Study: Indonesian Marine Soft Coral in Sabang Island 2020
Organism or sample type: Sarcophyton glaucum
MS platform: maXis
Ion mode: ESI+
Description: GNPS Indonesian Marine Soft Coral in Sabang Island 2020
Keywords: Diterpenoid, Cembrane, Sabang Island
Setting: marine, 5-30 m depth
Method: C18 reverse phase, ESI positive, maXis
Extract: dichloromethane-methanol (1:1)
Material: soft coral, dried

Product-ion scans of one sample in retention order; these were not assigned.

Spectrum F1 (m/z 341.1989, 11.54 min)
strong (>30%): 341.1980
medium (5-30%): 209.0600 339.1740
weak (<5%): 179.0452 203.0087 339.3364

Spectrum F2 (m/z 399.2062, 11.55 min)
strong (>30%): 399.2072
medium (5-30%): 209.0623 235.1224 397.1765 397.2057
weak (<5%): 101.0407 102.0950 107.0513 167.0471 211.0707 253.1264 255.1136 312.2875 323.1378 341.2015

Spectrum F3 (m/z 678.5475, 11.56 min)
strong (>30%): 422.2998 678.5466
medium (5-30%): 358.2977 423.3034 614.5470 615.5513
weak (<5%): 136.0453 150.0633 151.0655 164.0559 181.0617 209.0948 220.1456 279.1052 323.1315 331.2537 341.1989 343.2117 359.3030 360.3122 367.2815 373.1828 376.3226 424.2956 425.2961 507.2297 529.5190 541.4489 542.4528 616.5543 675.5081 675.5888 676.4293 676.4952 676.5455 676.5930

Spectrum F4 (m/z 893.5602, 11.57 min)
strong (>30%): 539.2396 540.2416 893.5570
medium (5-30%): 541.2379 615.2562 616.2611
weak (<5%): 295.1344 351.1691 538.2390 570.2559 571.2676 583.2375 584.2233 614.2518 617.2649 835.5250 889.6998 890.7060 891.6975

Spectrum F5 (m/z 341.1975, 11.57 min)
strong (>30%): 341.1972
medium (5-30%): 253.0870 281.0948 339.1780
weak (<5%): 119.0564 193.0645 198.1253 297.3220

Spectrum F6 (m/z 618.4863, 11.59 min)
strong (>30%): 210.0906 618.4862
medium (5-30%): 211.0941 615.5789
weak (<5%): 359.2218 413.9726 455.9801 477.9819 540.0024 615.4870 616.4650 616.5074 616.5783

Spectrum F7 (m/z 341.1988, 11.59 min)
strong (>30%): 341.1975
medium (5-30%): 123.0130 209.0607 281.0891 297.3272 339.1785
weak (<5%): 146.9777 179.0857 183.0336 243.0636

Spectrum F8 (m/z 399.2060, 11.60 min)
strong (>30%): 399.2066
weak (<5%): 121.0379 171.0954 177.0673 195.0787 251.1119 329.1544 333.1988 337.1739 339.1333 339.1797 341.1988 397.1822

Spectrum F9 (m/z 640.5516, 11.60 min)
strong (>30%): 640.5497
medium (5-30%): 84.9932 195.1535 261.0944 297.1921 638.5338
weak (<5%): 97.0675 139.0879 144.0753 151.1241 163.1207 170.0953 177.1440 181.0606 223.0802 234.0970 235.1127 237.0903 255.1967 263.1086 267.2530 285.2722 295.1041 295.1411 298.1989 308.1477 323.1737 341.2034 353.1617 389.1871 606.6247 637.3780 637.5131 637.6343 638.4564 638.6100

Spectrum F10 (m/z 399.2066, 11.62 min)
strong (>30%): 399.2059
medium (5-30%): 397.1988
weak (<5%): 121.0337 179.0510 181.0704 183.0418 184.9840 211.0660 225.0533 255.1080 265.1290 283.1043 330.1255 341.1994 396.1893 397.3150

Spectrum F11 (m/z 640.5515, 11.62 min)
strong (>30%): 640.5504
medium (5-30%): 84.9940 195.1556 267.2572 297.1931 638.5432
weak (<5%): 81.0328 85.9992 97.0704 109.0727 110.0729 144.0777 177.1423 181.0634 209.0601 211.0779 219.0847 237.0959 267.1136 283.2526 285.2685 295.1756 298.1965 303.2758 311.2812 323.1359 325.2269 335.1827 351.1625 358.2675 393.2157 601.4617 637.3409 637.5152 637.5621 637.7042

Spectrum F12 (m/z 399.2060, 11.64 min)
strong (>30%): 399.2053
medium (5-30%): 339.1801 341.2010 397.2249
weak (<5%): 80.0302 121.0338 130.9850 147.0521 163.0490 165.0292 181.0635 188.9914 199.1234 255.1004 255.1426 328.3486 329.1429 337.1729 397.1901 397.2841

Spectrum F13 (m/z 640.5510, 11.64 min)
strong (>30%): 640.5506
medium (5-30%): 84.9937 195.1563 267.2564 297.1925 298.2001 311.1355 638.5375
weak (<5%): 95.0525 97.0701 107.0537 111.0859 123.0130 144.0764 145.0361 161.1100 171.0434 177.1378 181.0606 196.1564 251.1056 253.0906 279.1435 285.2653 293.1265 295.1741 307.1446 311.2832 323.1350 323.1935 325.1533 339.1761 353.1519 367.1652 637.3469 637.5346

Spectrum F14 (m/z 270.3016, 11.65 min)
strong (>30%): 270.3015
medium (5-30%): 186.2014 187.2036 226.2341
weak (<5%): 83.0460 102.0945 185.1793 227.2387 230.1254 268.2480

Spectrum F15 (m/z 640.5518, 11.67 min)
strong (>30%): 640.5517
medium (5-30%): 84.9942 144.0766 177.1426 195.1518 297.1936 638.5378
weak (<5%): 89.0239 97.0692 99.0131 111.0856 112.0437 119.0590 123.0864 139.0830 149.1095 177.0694 181.0620 195.0754 196.1562 226.9332 247.1129 267.2520 268.2586 277.1211 285.2650 295.1766 298.1970 310.2928 311.1365 323.1377 351.1622 356.2667 637.3741 637.5339 637.7051

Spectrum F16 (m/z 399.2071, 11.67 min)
strong (>30%): 399.2057
medium (5-30%): 339.1823
weak (<5%): 195.0753 197.0972 237.0913 249.0985 249.1348 253.1262 283.2487 338.1769 341.2154 355.1815 397.2034

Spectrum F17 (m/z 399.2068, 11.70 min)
strong (>30%): 399.2072
medium (5-30%): 123.0148 137.0322 267.1083 339.1839 397.1791
weak (<5%): 101.0262 108.9569 123.0534 156.1205 251.0750 311.2800 343.1766 396.3830 396.4471

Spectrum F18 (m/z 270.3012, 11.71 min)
strong (>30%): 186.1999 270.3011
medium (5-30%): 184.1831 226.2332
weak (<5%): 100.0816 102.0941 187.2092 227.2376 254.2361 268.2473

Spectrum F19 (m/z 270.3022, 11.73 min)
strong (>30%): 270.3005
medium (5-30%): 102.0974 186.1996 226.2377
weak (<5%): 87.0608 147.0892 158.1650 184.1831 185.1882 187.2124 227.2390 268.2493

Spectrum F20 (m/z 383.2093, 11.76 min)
strong (>30%): 383.2107
medium (5-30%): 123.0166 149.0731 177.0643 179.0516 181.0619 193.0651 195.0793 209.0610 235.1115 237.0944 247.0765 251.1207 267.1065 315.1830 321.1506 323.1301 323.1858 325.2045 341.1993 381.1805
weak (<5%): 121.0353 124.0163 180.0876 211.0788 253.0839 342.2048

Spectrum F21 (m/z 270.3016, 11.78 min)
strong (>30%): 186.2003 226.2356 270.3007
medium (5-30%): 102.0942 184.1857
weak (<5%): 83.0533 85.0675 86.0618 104.0366 109.0694 114.0984 204.0436 227.2387 254.2358

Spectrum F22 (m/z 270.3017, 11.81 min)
strong (>30%): 186.2004 270.3010
medium (5-30%): 226.2355
weak (<5%): 102.0971 111.0882 135.0889 139.0532 204.0364 227.2395 254.2319 268.1367 268.2464

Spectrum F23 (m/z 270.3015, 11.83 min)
strong (>30%): 186.2002 270.3020
medium (5-30%): 226.2335
weak (<5%): 95.0538 97.0721 102.0940 147.0935 184.1833 187.2032 268.2475

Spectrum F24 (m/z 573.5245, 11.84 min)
strong (>30%): 573.5236
medium (5-30%): 179.1212 180.1261 293.2008 331.2523 349.2626 350.2661
weak (<5%): 101.0402 119.0591 121.0726 123.0144 123.0514 147.0931 151.0902 193.0658 193.1015 193.1373 195.0791 237.0992 253.1264 269.1154 281.1988 304.1494 304.2300 332.2603 383.3559 403.3699 407.2006 423.1940 437.1791 512.2542 517.4640 518.4573 570.4891 571.3290 571.4796

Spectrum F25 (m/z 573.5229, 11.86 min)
strong (>30%): 179.1213 573.5223
medium (5-30%): 123.0526 293.1974 331.2528 332.2538 349.2640 350.2675
weak (<5%): 71.0470 81.0343 95.0529 97.0677 99.0493 111.0525 123.0124 148.0986 151.0860 167.1223 175.1241 180.1245 191.0509 193.1379 197.0610 205.1391 237.0916 276.2054 281.1966 303.2511 437.1873 517.4541 518.4626 555.5103 570.4913 570.5619 571.3076 571.5077

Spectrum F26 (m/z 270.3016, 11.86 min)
strong (>30%): 186.2008 270.3013
medium (5-30%): 226.2345
weak (<5%): 100.0750 102.0987 114.0996 184.1837 187.2041 227.2360

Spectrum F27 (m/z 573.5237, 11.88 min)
strong (>30%): 573.5220
medium (5-30%): 123.0513 179.1212 293.1997 331.2531 349.2647 517.4581
weak (<5%): 99.0480 119.0582 121.0308 123.0105 133.0728 147.0917 161.1055 180.1255 183.0399 193.1364 205.1051 205.1427 223.0769 235.1105 281.1946 289.2418 294.2039 303.2515 321.2349 332.2593 348.2561 350.2681 351.2748 437.1843 517.2308 570.4876 571.3007 571.4355 571.4963

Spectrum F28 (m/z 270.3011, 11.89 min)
strong (>30%): 270.3007
medium (5-30%): 102.0958 184.1845 186.2005 226.2370
weak (<5%): 83.0501 158.1615 170.1670 187.2055 204.0409 227.2365 268.2458

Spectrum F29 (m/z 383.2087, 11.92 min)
strong (>30%): 383.2119
medium (5-30%): 119.0550 121.0339 123.0130 179.0845 181.0643 183.0433 205.1067 209.0580 237.1033 253.0892 255.1032 323.1317 323.1883 325.2077 341.1984 353.1412 381.1430
weak (<5%): 253.1254 308.1473

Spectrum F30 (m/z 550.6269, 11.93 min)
strong (>30%): 550.6273
weak (<5%): 81.0319 123.0139 177.0672 209.0600 221.0960 249.1573 253.1273 265.0911 265.1370 267.1016 268.1273 269.1179 277.1259 279.1037 291.1073 293.1238 296.3187 297.3232 298.3348 299.3277 300.3114 307.1392 323.1691 349.2209 352.3898 360.2103 414.1801 476.3870 489.3111 534.5884 547.3317 548.3330 548.5632 548.6044
